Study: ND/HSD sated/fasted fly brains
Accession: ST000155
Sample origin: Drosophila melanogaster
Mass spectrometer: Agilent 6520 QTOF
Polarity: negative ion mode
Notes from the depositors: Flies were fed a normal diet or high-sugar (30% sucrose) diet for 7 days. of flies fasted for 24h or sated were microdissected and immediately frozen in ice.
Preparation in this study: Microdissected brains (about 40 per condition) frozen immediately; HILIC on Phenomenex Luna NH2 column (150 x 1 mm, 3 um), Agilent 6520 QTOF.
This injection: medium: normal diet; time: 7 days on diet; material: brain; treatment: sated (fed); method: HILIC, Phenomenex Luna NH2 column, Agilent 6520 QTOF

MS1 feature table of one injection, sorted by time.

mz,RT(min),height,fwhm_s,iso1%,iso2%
473.851,19.19,8.4e2,6,-,-
134.982,19.19,7.7e2,7,-,-
326.916,19.19,7.0e2,4,-,-
188.063,19.19,7.0e2,6,-,-
176.938,19.20,1.2e3,8,-,-
518.856,19.20,1.1e3,17,39,-
255.244,19.20,1.1e3,6,-,-
166.033,19.20,1.0e3,6,-,-
141.016,19.20,9.5e2,24,-,-
535.811,19.20,7.8e2,19,-,-
358.888,19.20,7.1e2,6,-,-
194.944,19.22,2.4e3,8,-,-
397.873,19.22,1.5e3,5,-,-
157.128,19.22,1.2e3,8,-,-
456.837,19.22,1.2e3,10,-,-
628.061,19.22,1.1e3,10,-,-
192.911,19.22,1.0e3,9,-,-
188.970,19.22,9.0e2,9,-,-
352.864,19.24,1.6e3,8,-,-
534.811,19.25,1.2e3,23,-,-
412.832,19.25,1.1e3,10,-,-
628.055,19.25,1.0e3,10,-,-
348.906,19.27,2.2e3,5,17,-
335.905,19.27,1.8e3,20,-,-
334.863,19.27,1.5e3,6,-,-
440.874,19.27,1.2e3,12,-,-
518.850,19.27,1.1e3,14,-,-
118.945,19.27,1.1e3,8,-,-
476.842,19.27,1.1e3,19,29,-
578.821,19.27,9.7e2,25,-,-
473.846,19.27,7.3e2,12,-,-
335.901,19.29,1.9e3,6,-,-
397.865,19.29,1.5e3,11,-,-
138.941,19.29,1.2e3,14,-,-
98.954,19.29,9.8e2,16,-,-
272.886,19.29,8.6e2,10,-,-
114.928,19.30,7.7e2,20,-,-
302.534,19.30,7.0e2,7,-,-
444.905,19.32,1.8e3,8,-,-
414.873,19.32,1.5e3,12,-,-
192.904,19.32,1.2e3,14,-,-
456.832,19.32,1.0e3,10,-,-
398.864,19.32,1.0e3,6,-,-
365.932,19.32,9.8e2,9,-,-
196.913,19.32,7.2e2,10,-,-
155.950,19.34,2.0e3,16,-,-
198.955,19.34,1.7e3,9,-,-
340.930,19.34,1.7e3,8,-,-
133.015,19.34,1.5e3,11,-,-
287.953,19.34,1.5e3,12,-,-
270.938,19.34,1.2e3,7,-,-
289.949,19.34,1.1e3,8,-,-
248.972,19.34,1.0e3,7,-,-
260.922,19.34,7.9e2,10,-,-
358.882,19.34,7.8e2,9,-,-
439.875,19.34,6.9e2,15,-,-
132.937,19.35,1.6e3,21,-,-
587.029,19.35,1.4e3,7,-,-
395.870,19.35,1.1e3,13,-,-
259.922,19.35,8.7e2,15,-,-
286.913,19.37,2.4e3,11,-,-
208.935,19.37,2.1e3,10,-,-
210.922,19.37,2.0e3,11,-,-
233.925,19.37,2.0e3,11,-,-
234.922,19.37,2.0e3,10,-,-
370.869,19.37,1.9e3,13,-,-
270.884,19.37,1.3e3,14,-,-
214.915,19.37,1.1e3,6,-,-
150.937,19.37,1.1e3,10,-,-
364.891,19.37,1.1e3,10,-,-
134.974,19.37,1.0e3,10,-,-
475.842,19.37,9.8e2,12,-,-
418.905,19.37,9.4e2,8,-,-
500.837,19.37,7.6e2,9,-,-
171.140,19.37,7.5e2,14,-,-
204.913,19.37,7.1e2,5,-,-
156.948,19.39,1.9e3,8,-,-
171.068,19.39,1.4e3,6,-,-
306.077,19.40,1.6e3,13,-,-
137.938,19.40,9.2e2,11,-,-
94.982,19.40,8.8e2,15,-,-
122.970,19.44,8.5e2,17,-,-
143.109,19.44,8.3e2,15,-,-
406.019,19.45,1.8e3,5,-,-
330.899,19.45,1.8e3,9,-,-
384.012,19.45,1.7e3,7,-,-
383.057,19.45,1.5e3,8,-,-
784.151,19.45,1.4e3,6,-,-
398.858,19.45,1.2e3,5,-,-
152.932,19.45,7.0e2,23,-,-
693.115,19.47,1.4e3,6,-,-
708.137,19.47,1.1e3,5,-,-
354.853,19.47,7.7e2,6,-,-
254.955,19.47,7.1e2,10,-,-
272.873,19.49,2.0e3,6,-,-
248.972,19.49,1.4e3,10,-,-
563.983,19.49,1.2e3,6,-,-
481.987,19.49,1.1e3,6,-,-
481.033,19.49,7.7e2,8,-,-
314.891,19.50,1.7e3,4,-,-
